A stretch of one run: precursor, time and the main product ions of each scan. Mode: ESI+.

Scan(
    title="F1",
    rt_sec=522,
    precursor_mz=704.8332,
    ms2=[
    (117.056, 77),
    (175.107, 81),
    (380.238, 65),
    (389.242, 82),
    (409.256, 100),
    (438.282, 84),
    (447.286, 88),
    (505.332, 70),
    (551.323, 76),
    (607.394, 84),
    (663.455, 77),
    (679.463, 76),
    (701.477, 72),
    (701.811, 60)
]
)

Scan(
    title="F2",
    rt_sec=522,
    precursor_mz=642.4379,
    ms2=[
    (64.934, 1),
    (157.093, 4),
    (160.990, 2),
    (176.038, 1),
    (196.968, 2),
    (206.116, 1),
    (559.516, 17),
    (560.520, 6),
    (577.478, 6),
    (639.409, 2),
    (640.407, 3),
    (642.438, 100)
]
)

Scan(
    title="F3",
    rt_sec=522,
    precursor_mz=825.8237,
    ms2=[
    (706.487, 18),
    (811.062, 23),
    (811.311, 41),
    (811.562, 53),
    (811.817, 30),
    (822.071, 16),
    (822.318, 19),
    (822.571, 27),
    (822.819, 23),
    (822.895, 46),
    (823.229, 50),
    (823.563, 45),
    (823.896, 26),
    (825.823, 100)
]
)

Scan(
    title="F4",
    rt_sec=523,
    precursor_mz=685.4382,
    ms2=[
    (661.786, 1),
    (685.437, 100)
]
)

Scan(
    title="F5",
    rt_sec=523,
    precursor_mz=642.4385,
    ms2=[
    (157.092, 2),
    (254.962, 1),
    (488.323, 1),
    (559.518, 13),
    (560.515, 4),
    (577.476, 2),
    (628.428, 1),
    (628.757, 1),
    (638.774, 1),
    (639.429, 2),
    (640.429, 1),
    (642.437, 100)
]
)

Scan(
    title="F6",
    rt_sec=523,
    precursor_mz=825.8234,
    ms2=[
    (706.152, 15),
    (706.489, 21),
    (811.064, 22),
    (811.310, 36),
    (811.561, 36),
    (811.813, 21),
    (822.322, 22),
    (822.574, 26),
    (822.825, 17),
    (822.895, 39),
    (823.232, 43),
    (823.562, 38),
    (823.897, 18),
    (825.820, 100)
]
)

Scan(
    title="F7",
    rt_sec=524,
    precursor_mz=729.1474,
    ms2=[
    (685.438, 95),
    (686.441, 49),
    (687.446, 11),
    (706.151, 28),
    (706.484, 29),
    (706.819, 22),
    (707.153, 8),
    (725.498, 53),
    (725.832, 100),
    (726.167, 80),
    (726.502, 36),
    (726.836, 18),
    (727.172, 5)
]
)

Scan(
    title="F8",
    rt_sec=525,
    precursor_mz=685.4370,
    ms2=[
    (685.436, 100)
]
)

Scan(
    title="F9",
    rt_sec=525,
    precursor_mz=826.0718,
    ms2=[
    (706.484, 17),
    (811.059, 23),
    (811.310, 40),
    (811.559, 38),
    (811.812, 26),
    (812.057, 17),
    (822.314, 26),
    (822.570, 24),
    (822.819, 26),
    (822.890, 46),
    (823.228, 51),
    (823.562, 36),
    (823.900, 26),
    (826.072, 100)
]
)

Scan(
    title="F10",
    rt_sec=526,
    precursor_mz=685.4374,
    ms2=[
    (685.437, 100)
]
)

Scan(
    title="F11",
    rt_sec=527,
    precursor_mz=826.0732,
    ms2=[
    (706.148, 14),
    (706.484, 15),
    (725.831, 15),
    (811.060, 20),
    (811.311, 39),
    (811.562, 35),
    (811.813, 26),
    (822.564, 22),
    (822.817, 14),
    (822.895, 40),
    (823.228, 52),
    (823.565, 51),
    (823.897, 30),
    (826.072, 100)
]
)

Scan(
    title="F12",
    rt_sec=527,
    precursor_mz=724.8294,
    ms2=[
    (685.437, 100),
    (686.440, 41),
    (687.444, 7),
    (706.149, 11),
    (706.483, 14),
    (706.817, 7),
    (721.483, 6),
    (721.732, 9),
    (721.983, 6),
    (722.233, 6),
    (724.824, 19)
]
)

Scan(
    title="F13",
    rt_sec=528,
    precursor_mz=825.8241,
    ms2=[
    (725.835, 15),
    (783.775, 15),
    (784.026, 14),
    (811.061, 20),
    (811.311, 29),
    (811.560, 39),
    (811.816, 24),
    (822.567, 30),
    (822.821, 14),
    (822.898, 39),
    (823.234, 41),
    (823.565, 46),
    (823.896, 22),
    (825.823, 100)
]
)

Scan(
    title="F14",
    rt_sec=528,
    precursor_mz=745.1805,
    ms2=[
    (685.438, 3),
    (703.442, 3),
    (706.165, 3),
    (706.488, 6),
    (721.732, 3),
    (724.830, 8),
    (725.159, 6),
    (725.498, 53),
    (725.832, 40),
    (726.168, 26),
    (726.499, 13),
    (726.837, 8),
    (743.501, 7),
    (745.180, 100)
]
)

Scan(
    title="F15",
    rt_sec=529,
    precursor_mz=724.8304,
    ms2=[
    (685.439, 100),
    (686.442, 44),
    (687.448, 7),
    (706.151, 8),
    (706.485, 8),
    (706.821, 6),
    (721.484, 6),
    (721.737, 7),
    (721.984, 9),
    (722.236, 5),
    (724.825, 18)
]
)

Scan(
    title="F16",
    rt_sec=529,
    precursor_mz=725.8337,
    ms2=[
    (685.438, 48),
    (686.442, 24),
    (687.445, 6),
    (706.150, 5),
    (706.484, 5),
    (706.820, 3),
    (722.237, 3),
    (725.833, 100)
]
)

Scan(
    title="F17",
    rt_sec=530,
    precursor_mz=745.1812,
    ms2=[
    (706.156, 2),
    (706.484, 3),
    (706.816, 2),
    (721.489, 3),
    (724.825, 3),
    (725.160, 6),
    (725.497, 38),
    (725.833, 43),
    (726.166, 21),
    (726.501, 9),
    (726.835, 3),
    (741.515, 2),
    (743.499, 4),
    (745.181, 100)
]
)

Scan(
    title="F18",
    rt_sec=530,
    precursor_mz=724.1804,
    ms2=[
    (685.439, 100),
    (686.440, 34),
    (687.445, 7),
    (706.151, 7),
    (706.486, 5),
    (721.484, 7),
    (721.732, 9),
    (721.984, 8),
    (722.233, 5),
    (722.482, 4)
]
)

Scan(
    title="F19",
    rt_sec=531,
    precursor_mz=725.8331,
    ms2=[
    (685.437, 46),
    (686.442, 21),
    (687.443, 5),
    (706.150, 3),
    (706.483, 3),
    (725.832, 100)
]
)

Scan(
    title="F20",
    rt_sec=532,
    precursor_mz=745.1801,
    ms2=[
    (389.238, 2),
    (447.287, 2),
    (706.150, 2),
    (706.484, 2),
    (721.987, 2),
    (724.828, 2),
    (725.160, 3),
    (725.496, 30),
    (725.833, 30),
    (726.165, 16),
    (726.502, 8),
    (726.836, 4),
    (741.514, 4),
    (745.179, 100)
]
)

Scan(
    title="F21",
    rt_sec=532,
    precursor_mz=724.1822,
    ms2=[
    (685.438, 100),
    (686.440, 35),
    (687.447, 7),
    (706.485, 5),
    (721.481, 7),
    (721.732, 10),
    (721.984, 9),
    (722.235, 6)
]
)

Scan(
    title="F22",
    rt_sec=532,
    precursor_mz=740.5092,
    ms2=[
    (313.185, 5),
    (409.759, 5),
    (612.411, 5),
    (721.485, 7),
    (721.728, 7),
    (721.984, 9),
    (722.481, 7),
    (725.494, 6),
    (725.833, 7),
    (736.736, 5),
    (736.994, 6),
    (737.502, 7),
    (738.501, 7),
    (740.509, 100)
]
)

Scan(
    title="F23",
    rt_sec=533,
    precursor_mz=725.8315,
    ms2=[
    (685.436, 39),
    (686.440, 19),
    (687.444, 5),
    (706.150, 2),
    (706.482, 2),
    (725.831, 100)
]
)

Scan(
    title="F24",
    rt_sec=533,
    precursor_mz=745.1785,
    ms2=[
    (380.235, 2),
    (467.298, 2),
    (685.436, 2),
    (706.153, 1),
    (721.726, 2),
    (725.158, 2),
    (725.494, 32),
    (725.830, 34),
    (726.164, 16),
    (726.498, 8),
    (726.835, 3),
    (741.508, 4),
    (743.510, 2),
    (745.178, 100)
]
)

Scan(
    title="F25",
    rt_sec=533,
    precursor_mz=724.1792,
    ms2=[
    (685.437, 100),
    (686.439, 37),
    (687.445, 8),
    (721.484, 6),
    (721.731, 9),
    (721.983, 9),
    (722.229, 5),
    (722.482, 4)
]
)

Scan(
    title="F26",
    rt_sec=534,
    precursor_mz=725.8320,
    ms2=[
    (685.436, 35),
    (686.440, 16),
    (687.443, 4),
    (725.831, 100)
]
)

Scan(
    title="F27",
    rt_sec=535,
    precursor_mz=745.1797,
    ms2=[
    (117.055, 2),
    (389.242, 1),
    (438.286, 2),
    (447.286, 1),
    (467.302, 2),
    (467.810, 1),
    (725.161, 2),
    (725.496, 32),
    (725.830, 33),
    (726.165, 17),
    (726.500, 8),
    (726.832, 4),
    (741.510, 3),
    (745.179, 100)
]
)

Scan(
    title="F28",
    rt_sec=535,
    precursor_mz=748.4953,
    ms2=[
    (725.496, 39),
    (725.831, 42),
    (726.164, 28),
    (726.499, 14),
    (726.837, 5),
    (744.844, 59),
    (745.179, 100),
    (745.514, 75),
    (745.848, 35),
    (746.181, 15),
    (746.517, 5)
]
)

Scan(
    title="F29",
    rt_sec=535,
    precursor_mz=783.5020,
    ms2=[
    (725.495, 79),
    (725.829, 100),
    (726.164, 59),
    (726.500, 33),
    (726.836, 12),
    (727.168, 6)
]
)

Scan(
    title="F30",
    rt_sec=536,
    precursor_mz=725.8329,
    ms2=[
    (685.438, 32),
    (686.442, 14),
    (687.444, 3),
    (725.833, 100)
]
)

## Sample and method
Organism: Paenibacillus
MS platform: impact HD
Preparation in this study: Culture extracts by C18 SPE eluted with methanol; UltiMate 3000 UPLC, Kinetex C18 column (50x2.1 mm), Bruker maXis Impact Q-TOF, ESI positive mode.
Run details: medium: Nutrient Broth; time: 96 h; treatment: no additive; material: bacterial culture extract
Data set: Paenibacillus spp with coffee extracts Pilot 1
